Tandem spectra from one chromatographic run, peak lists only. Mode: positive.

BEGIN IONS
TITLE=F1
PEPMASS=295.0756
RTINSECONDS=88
81.034 4
95.024 4
97.028 13
98.029 2
110.035 6
112.050 36
113.056 3
120.081 6
130.050 3
135.030 30
136.076 6
152.057 100
153.042 6
153.060 6
END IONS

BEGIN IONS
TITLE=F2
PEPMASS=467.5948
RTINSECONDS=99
81.033 11
112.050 27
119.035 6
136.062 100
137.061 5
152.055 11
216.090 18
END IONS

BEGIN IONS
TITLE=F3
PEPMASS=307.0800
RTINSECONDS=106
84.080 5
86.097 4
97.027 6
110.039 6
120.082 5
135.031 15
136.062 100
137.065 6
152.057 95
153.042 14
154.045 4
END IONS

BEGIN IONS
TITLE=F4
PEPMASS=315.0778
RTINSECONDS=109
97.028 12
135.030 18
136.065 4
152.057 100
153.041 12
153.058 9
END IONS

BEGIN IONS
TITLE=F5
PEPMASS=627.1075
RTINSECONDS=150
81.034 29
136.061 9
152.059 6
161.062 9
305.053 26
351.962 5
542.009 8
560.023 5
623.039 5
624.033 100
625.035 12
END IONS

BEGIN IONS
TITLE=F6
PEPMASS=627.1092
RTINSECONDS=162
112.049 5
289.947 5
305.055 5
542.014 11
623.029 8
624.034 100
625.038 18
END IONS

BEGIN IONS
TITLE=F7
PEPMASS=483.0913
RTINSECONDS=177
81.032 9
112.052 5
120.080 5
135.030 8
136.062 58
137.064 5
152.058 100
153.060 8
216.088 14
346.007 4
END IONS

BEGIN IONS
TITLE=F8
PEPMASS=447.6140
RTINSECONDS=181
81.032 7
112.050 4
113.058 4
129.103 5
136.062 100
137.064 16
152.057 41
161.061 4
184.077 6
216.088 7
332.076 5
END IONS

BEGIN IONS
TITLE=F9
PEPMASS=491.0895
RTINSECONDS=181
81.034 7
112.051 8
135.032 4
136.062 17
152.057 100
153.059 14
END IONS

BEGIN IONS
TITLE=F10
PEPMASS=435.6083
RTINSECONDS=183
81.033 24
112.050 72
135.030 19
136.062 73
137.065 9
152.057 100
153.040 4
153.062 9
187.144 5
216.090 27
217.093 5
END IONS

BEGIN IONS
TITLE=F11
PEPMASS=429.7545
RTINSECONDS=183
81.033 12
86.096 5
112.050 35
135.028 7
136.062 100
137.064 6
152.057 51
153.055 6
159.076 4
216.090 10
END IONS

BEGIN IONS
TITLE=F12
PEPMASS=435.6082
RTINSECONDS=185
81.033 10
95.025 7
112.050 68
113.051 4
135.030 8
136.062 89
137.065 15
152.057 100
153.057 10
157.132 5
161.060 6
192.076 4
216.089 30
END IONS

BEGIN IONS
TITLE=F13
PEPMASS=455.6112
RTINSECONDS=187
81.033 6
112.050 3
135.030 11
136.062 45
137.065 2
152.057 100
153.042 5
153.058 7
161.058 4
216.088 19
217.092 6
END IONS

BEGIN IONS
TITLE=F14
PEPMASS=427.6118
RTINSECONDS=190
81.032 5
110.035 2
110.069 2
112.051 31
119.035 2
127.050 2
135.030 3
136.062 100
137.063 9
152.057 27
153.044 3
153.059 3
161.060 3
216.090 10
290.055 2
332.074 3
END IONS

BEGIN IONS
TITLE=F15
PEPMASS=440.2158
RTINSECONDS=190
81.033 5
110.071 25
126.065 3
135.029 4
136.062 100
137.066 8
143.118 13
152.057 19
156.078 5
162.100 2
171.115 3
199.109 6
216.089 10
217.120 17
221.106 9
222.111 3
227.105 8
233.114 2
235.121 4
239.112 2
249.099 3
267.109 6
350.144 3
355.162 6
356.145 10
378.142 5
396.155 8
424.148 5
END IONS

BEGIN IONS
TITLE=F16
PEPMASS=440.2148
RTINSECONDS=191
81.033 7
110.072 29
112.050 2
126.066 10
136.062 100
137.064 5
143.118 10
152.058 16
156.078 4
162.101 3
171.113 4
194.092 2
199.108 8
216.090 9
217.119 17
221.105 6
227.103 8
235.118 4
249.100 4
267.111 7
332.079 2
336.165 3
355.166 3
356.147 6
368.161 2
378.143 4
396.155 6
424.145 4
END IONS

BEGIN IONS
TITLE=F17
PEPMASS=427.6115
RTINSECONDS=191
81.033 11
112.051 32
120.081 4
127.051 4
129.102 7
135.030 9
136.062 100
137.064 9
152.058 49
153.039 6
153.063 4
181.098 5
184.073 6
201.123 4
216.090 14
225.091 4
END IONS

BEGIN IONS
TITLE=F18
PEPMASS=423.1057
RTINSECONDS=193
81.033 20
84.079 4
95.023 6
110.067 4
112.050 93
119.035 6
120.079 4
126.064 4
127.051 8
130.085 5
135.033 7
136.062 100
137.065 7
152.056 40
153.039 4
161.063 5
173.131 4
216.088 17
END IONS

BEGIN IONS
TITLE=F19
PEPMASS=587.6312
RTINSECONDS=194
81.033 8
112.051 59
113.054 3
135.029 3
136.062 100
152.057 83
153.058 9
159.079 3
161.061 10
188.070 3
192.079 6
193.081 2
216.089 45
217.090 4
232.084 9
275.170 3
290.051 3
296.164 3
305.055 5
314.066 2
332.076 7
385.079 2
492.068 3
END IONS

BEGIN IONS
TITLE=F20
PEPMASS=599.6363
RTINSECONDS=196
81.033 17
112.051 41
126.068 5
127.052 3
135.028 3
136.062 92
137.065 10
152.057 100
153.059 6
161.060 15
184.077 3
192.078 6
216.089 36
217.090 6
227.113 3
232.084 5
332.079 4
END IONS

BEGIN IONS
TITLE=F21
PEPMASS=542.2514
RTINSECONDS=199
84.043 5
102.054 3
127.050 4
129.101 8
136.076 25
152.057 6
160.077 6
173.055 7
178.088 20
184.073 4
201.087 5
216.096 5
223.109 100
223.156 4
224.112 20
234.146 9
235.146 7
245.077 6
251.104 20
252.105 4
272.126 6
302.100 12
327.128 4
345.181 8
362.206 5
373.137 8
433.244 5
472.204 4
END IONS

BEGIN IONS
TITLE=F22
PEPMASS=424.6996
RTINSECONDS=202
103.053 3
120.081 100
121.084 10
127.051 2
129.065 2
129.103 3
140.082 5
158.093 6
173.056 7
175.120 11
191.118 13
212.139 2
219.115 3
231.062 3
244.093 4
255.146 21
256.149 3
272.173 6
288.083 8
326.181 2
343.209 16
344.212 2
359.120 2
END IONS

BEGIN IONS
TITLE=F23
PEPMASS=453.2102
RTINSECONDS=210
112.088 3
115.087 5
120.081 100
121.084 10
129.066 4
129.102 3
140.080 4
155.082 4
158.093 8
173.056 7
173.092 3
175.119 14
177.103 79
178.105 11
191.118 3
205.098 18
206.098 3
212.140 4
231.063 3
244.094 5
255.146 34
256.148 5
272.174 7
288.085 10
326.183 4
343.210 27
344.216 5
359.120 4
END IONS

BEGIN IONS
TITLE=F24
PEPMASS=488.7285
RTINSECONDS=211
101.071 2
115.087 2
120.081 100
121.084 9
129.065 4
140.082 5
158.093 5
173.055 4
175.120 10
177.102 14
191.118 6
205.099 5
212.141 3
219.113 2
231.062 2
231.113 3
244.095 3
255.146 30
256.149 4
272.173 9
276.136 9
288.084 8
326.185 4
343.210 26
344.212 5
359.121 3
458.237 12
459.240 4
END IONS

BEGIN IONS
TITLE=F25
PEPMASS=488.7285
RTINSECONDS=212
101.071 3
103.053 3
112.087 2
115.086 3
120.081 100
121.084 9
129.066 5
140.083 3
158.093 5
173.057 4
175.120 12
177.103 12
191.118 4
205.098 6
212.140 3
231.062 2
244.093 3
255.146 26
256.148 4
272.173 8
276.135 7
288.083 9
326.182 3
343.210 24
344.211 4
359.121 3
458.237 13
459.239 2
END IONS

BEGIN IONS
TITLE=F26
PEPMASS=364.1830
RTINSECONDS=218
104.053 16
110.071 100
111.074 6
120.080 5
129.104 6
155.093 51
158.098 7
175.108 8
186.088 12
221.104 9
239.152 5
240.136 5
248.115 11
249.099 25
257.161 5
260.115 7
266.126 63
267.130 7
268.130 5
285.156 9
287.126 7
288.111 29
289.112 5
305.137 35
306.125 4
323.147 38
324.150 5
359.183 8
END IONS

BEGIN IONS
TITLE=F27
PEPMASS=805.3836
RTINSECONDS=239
84.080 10
120.080 10
129.103 100
130.104 7
147.113 14
201.122 6
209.092 6
213.088 17
226.120 38
227.067 6
227.122 10
244.130 42
262.138 16
326.173 8
355.162 9
373.175 9
409.217 6
413.202 7
496.239 8
542.248 7
597.288 10
598.285 9
619.300 6
641.311 6
696.350 6
796.374 7
797.383 6
805.385 76
END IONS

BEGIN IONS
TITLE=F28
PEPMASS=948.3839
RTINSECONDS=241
102.055 15
158.045 17
217.083 14
245.078 82
246.081 9
259.093 19
273.073 65
356.110 21
374.120 41
384.106 14
402.115 100
403.118 20
513.146 12
531.157 81
532.159 22
600.180 20
618.189 19
683.214 38
684.217 11
701.225 38
702.227 13
772.263 71
773.266 25
790.272 19
894.343 78
895.347 34
896.346 16
903.356 20
END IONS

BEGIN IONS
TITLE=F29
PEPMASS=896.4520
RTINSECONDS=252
213.089 6
215.139 6
223.109 59
224.111 8
251.104 68
252.108 8
380.147 100
381.150 18
398.169 12
465.235 5
475.227 28
476.228 5
493.229 18
494.233 6
497.236 6
588.309 7
610.321 5
649.838 29
650.341 17
650.843 10
689.358 19
690.360 7
706.377 11
706.882 8
707.384 4
802.440 13
803.448 5
896.449 16
END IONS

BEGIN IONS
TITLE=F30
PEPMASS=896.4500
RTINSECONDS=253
213.088 5
215.140 7
223.109 69
224.113 8
251.103 64
252.107 9
287.135 4
293.114 4
380.146 100
381.149 19
398.166 10
465.236 6
475.227 32
476.229 6
493.230 21
494.232 4
497.238 9
588.307 7
649.840 32
650.340 20
650.842 6
689.356 22
690.359 7
706.381 13
706.880 9
802.444 16
803.443 7
896.447 16
END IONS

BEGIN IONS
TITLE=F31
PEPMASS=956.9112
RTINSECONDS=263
172.061 15
217.083 7
245.078 57
256.167 7
287.089 39
369.127 11
388.136 10
416.131 100
417.135 18
501.222 10
511.204 5
529.215 72
530.218 19
557.189 9
600.251 72
601.253 22
602.255 6
644.218 6
671.288 60
672.290 19
701.241 8
784.371 23
785.375 8
815.283 10
883.437 12
930.310 18
931.314 7
956.909 23
END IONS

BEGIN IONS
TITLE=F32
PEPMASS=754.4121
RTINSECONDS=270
86.097 1
120.081 1
136.074 1
169.135 1
183.149 1
184.075 1
187.108 1
201.121 1
215.140 1
219.109 1
324.186 1
411.220 1
508.276 1
538.295 1
724.393 1
736.402 2
737.402 1
754.411 100
END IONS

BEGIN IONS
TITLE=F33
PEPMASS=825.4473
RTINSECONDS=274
496.250 1
508.273 1
609.345 1
795.434 1
807.439 1
825.448 100
END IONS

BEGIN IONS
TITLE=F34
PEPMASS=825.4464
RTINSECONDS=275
508.275 2
655.338 1
795.435 1
807.438 1
825.447 100
END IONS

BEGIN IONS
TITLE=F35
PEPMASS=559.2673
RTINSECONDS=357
104.107 4
125.000 1
142.939 18
144.935 2
160.949 1
184.074 17
185.078 1
501.265 1
542.335 1
559.267 100
END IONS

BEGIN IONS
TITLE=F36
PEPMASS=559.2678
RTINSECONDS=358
86.097 1
104.107 4
142.939 18
144.931 1
160.949 1
184.075 25
185.077 1
499.250 1
542.323 2
559.267 100
END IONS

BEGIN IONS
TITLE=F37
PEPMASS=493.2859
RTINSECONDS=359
95.087 7
102.952 6
104.969 9
109.102 6
184.073 35
185.132 6
189.162 5
399.323 7
401.243 23
475.281 14
476.276 6
493.287 100
END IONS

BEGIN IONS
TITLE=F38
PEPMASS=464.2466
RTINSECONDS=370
86.095 4
104.106 13
107.087 2
109.099 2
110.071 2
124.999 11
132.012 10
158.092 2
163.013 2
175.119 3
176.144 2
184.074 100
185.078 2
258.113 2
266.125 6
285.242 5
312.129 17
398.242 2
418.242 2
450.295 5
461.349 6
462.349 6
464.248 7
END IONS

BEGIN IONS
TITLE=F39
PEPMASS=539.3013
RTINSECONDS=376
86.096 2
104.107 3
124.999 2
184.074 34
423.324 8
424.327 2
441.334 69
442.338 22
443.341 3
459.345 100
460.348 28
461.351 5
481.233 4
END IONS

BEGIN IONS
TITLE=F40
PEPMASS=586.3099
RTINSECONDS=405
86.094 2
104.107 29
146.982 13
184.075 10
239.202 4
313.275 10
334.243 5
437.206 7
459.251 100
460.254 17
461.256 5
485.209 4
503.214 3
518.321 44
519.330 11
520.322 2
531.251 7
572.431 2
END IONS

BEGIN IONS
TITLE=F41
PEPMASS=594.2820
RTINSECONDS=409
86.096 2
104.106 4
120.965 5
125.001 2
146.981 3
176.993 3
184.074 100
185.078 5
189.987 2
195.004 7
208.000 12
335.245 2
337.274 2
387.291 10
388.293 3
409.276 4
427.285 4
489.236 11
490.243 5
505.231 5
507.248 39
508.253 12
509.253 3
533.263 11
534.267 3
592.342 2
594.280 16
END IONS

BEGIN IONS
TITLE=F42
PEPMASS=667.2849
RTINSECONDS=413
176.993 2
184.074 100
185.076 6
203.054 3
265.009 6
283.021 16
286.991 17
357.052 2
385.278 3
386.278 3
426.271 2
480.474 3
485.204 36
486.207 8
487.223 10
488.222 4
505.234 4
665.266 9
667.283 25
END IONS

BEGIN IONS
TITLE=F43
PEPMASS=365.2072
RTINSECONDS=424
98.096 10
105.069 11
120.080 9
121.100 11
129.071 9
131.084 9
134.097 12
136.114 9
145.102 9
146.098 12
171.120 9
172.111 10
174.130 13
175.135 9
216.176 9
234.146 9
253.082 9
288.195 21
347.198 12
347.261 9
365.206 100
END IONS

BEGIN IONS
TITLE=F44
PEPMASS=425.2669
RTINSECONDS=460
184.073 3
365.195 7
377.243 3
425.268 100
END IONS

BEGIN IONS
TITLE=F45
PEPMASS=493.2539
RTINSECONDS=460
90.978 7
104.107 10
184.075 28
373.212 5
374.225 5
425.267 100
426.271 36
427.275 9
END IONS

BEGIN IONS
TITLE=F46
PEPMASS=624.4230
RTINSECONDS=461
184.074 13
393.969 3
455.990 2
475.993 3
477.990 6
540.006 13
558.017 4
622.029 100
END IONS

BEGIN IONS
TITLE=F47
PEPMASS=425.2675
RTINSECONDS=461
169.024 11
425.267 100
END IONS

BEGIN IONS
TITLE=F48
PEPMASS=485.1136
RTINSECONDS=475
184.074 26
485.111 100
END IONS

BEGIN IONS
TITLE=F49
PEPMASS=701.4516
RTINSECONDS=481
184.074 11
371.164 5
373.212 100
374.215 23
375.221 3
END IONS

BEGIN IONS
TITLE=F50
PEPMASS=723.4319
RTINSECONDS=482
184.074 36
371.161 4
373.212 100
374.215 26
375.217 3
542.452 3
665.380 3
720.435 2
721.508 15
723.433 3
END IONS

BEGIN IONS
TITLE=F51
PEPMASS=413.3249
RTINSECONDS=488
349.212 11
413.324 100
END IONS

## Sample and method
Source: Kyphosus hawaiiensis
MS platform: maXis
Preparation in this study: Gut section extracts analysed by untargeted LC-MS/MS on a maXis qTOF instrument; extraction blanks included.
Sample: material: pyloric caeca; setting: farmed; treatment: Sargassum diet
Data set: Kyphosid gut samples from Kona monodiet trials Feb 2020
